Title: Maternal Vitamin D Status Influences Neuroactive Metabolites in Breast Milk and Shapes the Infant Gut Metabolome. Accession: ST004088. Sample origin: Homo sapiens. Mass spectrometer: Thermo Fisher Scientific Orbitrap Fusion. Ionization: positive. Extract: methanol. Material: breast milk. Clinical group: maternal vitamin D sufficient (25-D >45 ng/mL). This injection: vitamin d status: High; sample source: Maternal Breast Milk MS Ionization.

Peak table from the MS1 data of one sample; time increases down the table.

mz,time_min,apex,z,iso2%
146.9804,31.40,7.9e4,-,-
112.0180,31.48,6.5e4,-,-
112.0181,31.49,8.4e4,-,-
411.7971,31.49,1.8e4,-,-
146.9803,31.50,1.1e5,-,-
149.9308,31.50,5.6e4,-,-
100.5100,31.50,3.8e4,-,-
114.0914,31.50,2.2e4,-,-
115.9641,31.50,2.0e4,-,-
547.4390,31.50,2.0e4,-,-
475.3996,31.50,1.2e4,-,-
100.5101,31.53,2.6e4,-,-
585.4486,31.54,3.8e4,-,-
632.5451,31.54,2.4e4,-,-
518.3945,31.54,1.7e4,-,-
580.4932,31.54,1.3e4,-,-
550.6284,31.55,3.0e4,-,-
537.5352,31.55,3.0e4,-,-
559.4329,31.55,1.6e4,1,-
146.9803,31.55,8.9e4,-,-
639.5555,31.55,2.4e4,-,-
514.4254,31.55,2.2e4,-,-
146.9803,31.60,9.7e4,-,-
619.4092,31.60,1.4e4,-,-
604.4856,31.60,4.4e4,-,-
409.2714,31.60,2.8e4,1,-
551.6317,31.60,1.4e4,-,-
561.4508,31.60,1.2e4,-,-
112.0181,31.64,1.0e5,-,-
114.0914,31.64,2.6e4,-,-
112.0180,31.66,8.4e4,-,-
100.5100,31.69,3.9e4,-,-
146.9803,31.71,7.7e4,-,-
380.2364,31.74,1.7e4,-,-
379.7398,31.74,1.6e4,-,-
146.9803,31.75,9.7e4,-,-
603.4824,31.75,7.9e4,-,-
141.9833,31.75,7.9e4,-,-
643.5868,31.75,6.4e4,1,10
207.0175,31.75,5.8e4,-,-
165.9910,31.75,4.7e4,-,-
156.9907,31.75,3.7e4,-,-
184.0016,31.75,2.5e4,-,-
530.4649,31.75,2.2e4,-,-
617.4803,31.75,1.9e4,-,-
615.4646,31.75,1.6e4,-,-
631.1127,31.75,1.5e4,-,-
531.4078,31.75,1.5e4,-,-
475.3995,31.75,1.4e4,1,-
543.9833,31.75,1.4e4,-,-
586.4522,31.75,1.2e4,-,-
143.9809,31.75,1.2e4,-,-
132.1019,31.78,1.9e4,-,-
111.0204,31.79,5.9e4,-,-
547.4392,31.79,2.6e4,1,-
563.4666,31.83,8.5e4,1,-
612.1812,31.83,8.4e4,1,-
529.4614,31.83,7.3e4,1,-
637.5007,31.83,6.6e4,1,-
517.3922,31.83,4.7e4,1,8
379.2385,31.83,3.3e4,2,-
209.0130,31.83,2.6e4,-,-
639.5555,31.83,2.4e4,1,-
537.5352,31.83,2.3e4,-,-
411.7972,31.83,2.1e4,2,-
543.9832,31.83,2.0e4,-,-
595.4057,31.83,1.8e4,-,-
631.1127,31.83,1.8e4,1,-
632.5452,31.83,1.8e4,-,-
437.2356,31.83,1.8e4,1,-
186.2217,31.83,1.8e4,1,-
522.5970,31.83,1.8e4,1,-
171.1492,31.83,1.7e4,-,-
559.4330,31.83,1.6e4,1,-
638.2149,31.83,1.5e4,-,-
543.4079,31.83,1.3e4,-,-
338.3418,31.84,8.6e4,1,-
550.6283,31.84,3.1e4,1,-
514.4254,31.84,2.7e4,1,-
577.3949,31.84,2.5e4,-,-
619.4093,31.84,1.6e4,1,-
223.9884,31.84,1.5e4,-,-
573.4543,31.84,1.3e4,-,-
550.6284,31.90,2.4e4,-,-
514.4252,31.90,2.2e4,-,-
537.5352,31.90,1.7e4,-,-
141.9833,31.94,8.8e4,1,15
643.5869,31.94,5.5e4,1,-
603.4923,31.94,5.4e4,-,-
137.0249,31.94,2.8e4,-,-
173.0784,31.94,2.6e4,-,-
411.7971,31.94,1.9e4,-,-
380.2364,31.94,1.4e4,-,-
603.4822,31.94,8.9e4,1,14
338.3417,31.94,8.4e4,1,-
563.4666,31.94,8.0e4,1,-
637.5005,31.94,6.3e4,1,8
517.3921,31.94,4.2e4,1,-
585.4484,31.94,3.6e4,1,-
550.6282,31.94,3.2e4,1,-
537.5350,31.94,2.7e4,1,-
639.5554,31.94,2.6e4,1,-
617.4804,31.94,2.2e4,1,-
619.4088,31.94,2.1e4,1,22
167.9864,31.94,2.1e4,-,-
531.4077,31.94,2.1e4,-,-
522.5969,31.94,2.0e4,1,-
595.4056,31.94,1.7e4,1,-
641.5707,31.94,1.7e4,-,-
158.9861,31.94,1.7e4,-,-
605.4262,31.94,1.7e4,-,-
641.4778,31.94,1.5e4,-,-
344.2279,31.94,1.4e4,-,-
561.4181,31.94,1.3e4,-,-
573.4544,31.94,1.2e4,-,-
283.1752,31.94,1.2e4,-,-
141.9833,31.96,6.6e4,1,20
543.9831,31.96,1.8e4,-,-
547.4390,31.98,2.4e4,-,-
100.5100,31.99,4.7e4,-,-
144.0655,31.99,1.7e4,-,-
129.0546,31.99,1.4e4,-,-
434.3013,32.00,4.5e4,-,-
112.0180,32.07,1.1e5,-,-
113.0168,32.07,1.8e4,-,-
132.1020,32.07,1.6e4,-,-
255.1480,32.07,1.6e4,-,-
139.9879,32.12,1.1e5,-,-
129.0546,32.12,1.3e4,-,-
112.0180,32.14,7.4e4,-,-
121.9662,32.17,2.6e4,-,-
144.0655,32.20,1.6e4,-,-
132.1019,32.20,1.3e4,-,-
112.0180,32.21,1.0e5,-,-
100.5100,32.21,4.2e4,-,-
395.3039,32.21,1.9e4,-,-
380.2364,32.21,1.6e4,-,-
503.4309,32.21,1.4e4,-,-
146.9803,32.22,1.1e5,-,-
129.0546,32.22,1.4e4,-,-
141.9833,32.23,8.9e4,-,-
577.3950,32.23,1.7e4,-,-
146.9803,32.25,9.8e4,-,-
563.4667,32.30,8.8e4,1,8
514.4254,32.30,5.8e4,1,-
434.3010,32.30,5.1e4,1,-
637.5008,32.30,4.6e4,1,-
550.6284,32.30,3.9e4,1,-
393.2096,32.30,3.1e4,-,-
617.4804,32.30,2.9e4,1,-
522.5969,32.30,2.8e4,1,-
585.4485,32.30,2.7e4,-,-
639.5557,32.30,2.3e4,-,-
437.2357,32.30,2.1e4,-,-
615.4648,32.30,2.1e4,-,-
537.5352,32.30,2.0e4,-,-
531.4076,32.30,1.7e4,-,-
129.0546,32.30,1.7e4,-,-
143.9809,32.30,1.5e4,-,-
365.1055,32.30,1.4e4,-,-
559.4331,32.30,1.3e4,-,-
538.5383,32.30,1.3e4,-,-
174.0761,32.30,1.2e4,-,-
619.4093,32.30,1.2e4,-,-
100.5101,32.33,4.4e4,-,-
547.4392,32.33,2.8e4,-,-
146.9803,32.39,1.1e5,-,-
112.0180,32.39,1.1e5,-,-
162.0761,32.39,7.2e4,-,-
147.9311,32.39,6.2e4,-,-
149.9308,32.39,5.9e4,-,-
100.5100,32.39,4.9e4,-,-
379.2386,32.39,2.9e4,-,-
144.0655,32.39,1.8e4,-,-
543.9832,32.39,1.6e4,-,-
132.1020,32.39,1.6e4,-,-
160.0969,32.39,1.3e4,-,-
116.0706,32.39,1.2e4,-,-
434.3007,32.39,3.0e4,-,-
344.2281,32.42,1.3e4,-,-
121.9662,32.43,3.2e4,-,-
141.9833,32.44,8.1e4,-,-
514.4253,32.44,4.5e4,-,-
434.3013,32.44,3.3e4,-,-
564.4702,32.44,2.3e4,-,-
531.4077,32.44,1.6e4,-,-
605.4263,32.44,1.6e4,-,-
146.9803,32.47,1.1e5,-,-
158.1540,32.53,1.3e4,-,-
146.9803,32.56,8.6e4,-,-
543.4077,32.58,1.4e4,-,-
603.4922,32.63,6.7e4,-,-
617.4805,32.63,2.7e4,-,-
605.4261,32.63,1.4e4,-,-
635.4483,32.63,1.4e4,-,-
603.4824,32.64,8.8e4,-,-
141.9833,32.64,8.4e4,-,-
209.0130,32.64,2.7e4,-,-
517.3920,32.64,2.6e4,-,-
639.5556,32.64,2.2e4,-,-
615.4648,32.64,1.9e4,-,-
389.3455,32.64,1.3e4,-,-
146.9803,32.65,1.1e5,1,-
112.0180,32.65,9.5e4,-,-
188.9577,32.65,8.1e4,-,-
100.5100,32.65,4.5e4,-,-
255.1479,32.65,2.4e4,-,-
115.9641,32.65,2.3e4,-,-
171.1492,32.65,1.5e4,-,-
121.9662,32.66,3.4e4,-,-
114.0914,32.66,2.4e4,-,-
132.1019,32.66,1.3e4,-,-
563.4666,32.66,7.0e4,-,-
514.4253,32.66,6.7e4,-,-
530.4648,32.66,6.1e4,1,-
604.4857,32.66,4.5e4,-,-
637.5007,32.66,4.3e4,-,-
392.2876,32.66,2.3e4,-,-
522.5970,32.66,2.1e4,-,-
631.1128,32.66,1.8e4,-,-
573.4544,32.66,1.6e4,-,-
640.5585,32.66,1.3e4,-,-
397.3245,32.66,1.2e4,-,-
615.4647,32.73,1.8e4,1,-
522.5970,32.73,1.7e4,-,-
437.2357,32.73,1.5e4,-,-
641.5710,32.73,1.4e4,-,-
638.5039,32.73,1.3e4,-,-
391.2842,32.74,1.0e5,-,-
261.1309,32.74,7.8e4,1,-
259.1904,32.74,7.3e4,1,-
247.1666,32.74,7.0e4,-,-
643.5868,32.74,7.0e4,1,-
149.9308,32.74,5.9e4,-,-
305.1571,32.74,5.8e4,1,-
563.4665,32.74,5.5e4,1,-
514.4252,32.74,5.4e4,1,5
388.3421,32.74,5.2e4,-,-
409.2714,32.74,4.7e4,1,10
379.2385,32.74,4.1e4,2,-
349.1833,32.74,4.0e4,-,-
550.6282,32.74,3.7e4,1,-
207.1240,32.74,3.6e4,1,-
416.3734,32.74,2.9e4,-,-
114.0914,32.74,2.9e4,-,-
577.3951,32.74,2.6e4,-,-
228.1958,32.74,2.5e4,-,-
411.7970,32.74,2.3e4,-,-
380.2364,32.74,2.2e4,-,-
639.5554,32.74,2.1e4,-,-
595.4056,32.74,2.0e4,-,-
543.9832,32.74,2.0e4,-,-
129.0546,32.74,1.9e4,-,-
130.1591,32.74,1.9e4,-,-
166.0975,32.74,1.8e4,-,-
473.3988,32.74,1.7e4,1,-
531.4076,32.74,1.6e4,1,-
365.1055,32.74,1.4e4,1,-
638.2148,32.74,1.4e4,-,-
158.1540,32.74,1.4e4,-,-
241.1798,32.74,1.4e4,-,-
503.4308,32.74,1.3e4,-,-
561.4178,32.74,1.3e4,-,-
274.2740,32.74,1.3e4,-,-
344.2280,32.74,1.3e4,-,-
102.1278,32.74,1.3e4,-,-
481.2618,32.74,1.2e4,-,-
543.4077,32.75,1.2e4,1,-
146.9803,32.80,9.2e4,-,-
547.4390,32.80,2.7e4,1,-
115.9641,32.80,2.3e4,-,-
167.9864,32.80,1.6e4,-,-
379.7396,32.81,1.8e4,-,-
543.4077,32.81,1.2e4,-,-
111.0205,32.82,8.4e4,-,-
113.0168,32.84,2.4e4,-,-
186.2217,32.84,1.8e4,-,-
223.9884,32.84,1.8e4,-,-
312.3260,32.84,1.8e4,-,-
522.5970,32.84,1.6e4,-,-
392.2877,32.84,1.5e4,-,-
184.9856,32.84,4.6e4,-,-
111.5220,32.84,3.2e4,-,-
144.0655,32.84,2.0e4,-,-
186.9810,32.84,2.0e4,-,-
202.1802,32.84,1.8e4,-,-
132.1019,32.84,1.3e4,-,-
514.4253,32.90,5.1e4,-,-
550.6284,32.90,2.8e4,-,-
637.5008,32.90,2.4e4,-,-
617.4808,32.90,1.7e4,-,-
146.9803,32.91,8.4e4,-,-
114.0914,32.97,1.8e4,-,-
146.9803,32.98,9.2e4,-,-
514.4254,32.98,5.0e4,-,-
563.4669,32.98,4.9e4,-,-
571.4330,32.98,2.8e4,-,-
550.6284,32.98,2.8e4,-,-
517.3922,32.98,1.9e4,-,-
577.3953,32.98,1.8e4,-,-
522.5971,32.98,1.7e4,-,-
312.3261,32.98,1.6e4,1,-
543.4078,32.98,1.3e4,-,-
365.1055,32.98,1.3e4,-,-
143.9809,32.98,1.2e4,-,-
603.4924,32.98,5.4e4,-,-
604.4859,32.98,3.0e4,1,-
639.5558,32.98,2.0e4,-,-
340.3485,32.98,1.6e4,-,-
531.4077,32.98,1.6e4,1,-
547.4392,33.01,2.3e4,-,-
433.2983,33.05,8.6e4,1,-
147.9311,33.05,6.5e4,-,-
563.4666,33.05,5.6e4,-,-
379.2386,33.05,4.1e4,-,-
644.5897,33.05,3.7e4,1,-
637.5007,33.05,3.6e4,-,-
340.3484,33.05,3.5e4,-,-
571.4331,33.05,3.0e4,-,-
577.3951,33.05,2.6e4,-,-
517.3922,33.05,2.5e4,-,-
641.5714,33.05,1.7e4,-,-
551.6316,33.05,1.7e4,-,-
475.3998,33.05,1.5e4,-,-
631.1130,33.05,1.5e4,-,-
129.0546,33.05,1.5e4,-,-
392.2876,33.05,1.3e4,-,-
640.5583,33.05,1.2e4,-,-
566.4778,33.05,1.2e4,-,-
537.5351,33.05,1.2e4,-,-
514.4254,33.09,6.6e4,1,-
550.6283,33.09,3.1e4,-,-
585.4486,33.09,1.7e4,-,-
615.4649,33.09,1.5e4,1,-
639.5556,33.09,1.5e4,-,-
641.4784,33.09,1.2e4,-,-
112.0180,33.10,9.5e4,-,-
100.5101,33.10,3.4e4,-,-
111.5220,33.10,2.2e4,-,-
195.1227,33.10,1.8e4,-,-
144.0655,33.10,1.5e4,-,-
132.1020,33.10,1.3e4,-,-
139.9882,33.13,6.5e4,-,-
167.9864,33.15,1.7e4,-,-
603.4825,33.17,8.1e4,-,-
564.4702,33.17,1.7e4,-,-
533.3872,33.17,1.3e4,-,-
144.0655,33.18,1.7e4,-,-
132.1019,33.18,1.5e4,-,-
228.1958,33.18,1.4e4,-,-
160.0969,33.18,1.2e4,-,-
514.4253,33.19,6.4e4,-,-
550.6285,33.19,3.3e4,-,-
517.3921,33.19,1.7e4,-,-
543.9834,33.19,1.8e4,-,-
643.5869,33.20,7.6e4,-,-
603.4921,33.20,7.2e4,-,-
612.1812,33.20,4.9e4,-,-
604.4858,33.20,4.5e4,-,-
563.4667,33.20,4.1e4,-,-
571.4331,33.20,2.9e4,-,-
547.4390,33.20,2.6e4,-,-
577.3952,33.20,2.3e4,1,-
615.4647,33.20,1.7e4,-,-
573.4543,33.20,1.4e4,-,-
434.3009,33.20,1.3e4,-,-
412.2985,33.20,1.2e4,2,-
566.4776,33.20,1.2e4,1,-
112.0180,33.22,5.7e4,-,-
124.0871,33.27,9.6e4,-,-
112.0180,33.32,8.9e4,-,-
100.5100,33.32,3.5e4,-,-
111.5220,33.32,1.6e4,-,-
514.4255,33.34,4.7e4,-,-
637.5011,33.34,2.8e4,-,-
531.4078,33.34,1.7e4,-,-
167.9864,33.34,1.5e4,-,-
380.2366,33.34,1.3e4,-,-
147.0652,33.34,1.2e4,-,-
100.5100,33.37,3.7e4,-,-
111.5220,33.37,1.6e4,-,-
113.0168,33.37,1.2e4,-,-
411.7973,33.41,1.5e4,-,-
158.9861,33.41,1.4e4,-,-
433.2984,33.42,7.8e4,1,10
514.4254,33.42,6.6e4,1,-
611.1841,33.42,5.5e4,-,-
643.5870,33.42,5.4e4,1,-
165.9910,33.42,4.0e4,-,-
563.4668,33.42,3.8e4,1,-
637.5010,33.42,3.7e4,1,-
550.6285,33.42,3.3e4,1,-
379.2385,33.42,3.0e4,2,-
547.4392,33.42,2.8e4,-,-
617.4806,33.42,2.3e4,1,-
639.5556,33.42,2.3e4,-,-
115.9641,33.42,1.9e4,-,-
522.5972,33.42,1.8e4,1,-
167.9864,33.42,1.8e4,1,-
615.4652,33.42,1.7e4,1,-
